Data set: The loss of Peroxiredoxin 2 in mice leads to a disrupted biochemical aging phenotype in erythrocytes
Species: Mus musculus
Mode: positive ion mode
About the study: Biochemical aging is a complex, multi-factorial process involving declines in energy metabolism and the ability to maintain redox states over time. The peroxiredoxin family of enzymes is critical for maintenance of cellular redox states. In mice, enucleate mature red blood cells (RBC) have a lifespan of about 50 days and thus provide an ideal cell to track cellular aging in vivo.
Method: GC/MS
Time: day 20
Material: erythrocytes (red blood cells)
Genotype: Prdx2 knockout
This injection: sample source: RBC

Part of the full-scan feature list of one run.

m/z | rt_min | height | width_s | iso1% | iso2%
163.1 | 17.98 | 6.0e4 | 4 | - | -
339.6 | 17.98 | 5.7e4 | 3 | - | -
81.1 | 17.99 | 6.3e4 | 2 | - | -
59.1 | 18.00 | 7.6e4 | 3 | - | -
103.0 | 18.00 | 6.5e4 | 1 | - | -
204.1 | 18.00 | 7.6e4 | 2 | - | -
268.1 | 18.00 | 7.1e4 | 2 | - | -
280.2 | 18.01 | 1.2e5 | 4 | - | -
219.2 | 18.01 | 7.7e4 | 1 | - | -
130.9 | 18.01 | 6.6e4 | 2 | - | -
401.2 | 18.01 | 5.7e4 | 1 | - | -
343.1 | 18.02 | 9.6e4 | 4 | - | -
284.2 | 18.02 | 6.9e4 | 1 | - | -
279.2 | 18.02 | 5.7e4 | 2 | - | -
205.9 | 18.03 | 1.9e5 | 3 | - | -
503.2 | 18.03 | 6.2e4 | 1 | - | -
354.8 | 18.04 | 1.2e5 | 2 | - | -
203.2 | 18.04 | 5.9e4 | 1 | - | -
313.4 | 18.05 | 8.2e4 | 1 | - | -
326.0 | 18.05 | 7.4e4 | 2 | - | -
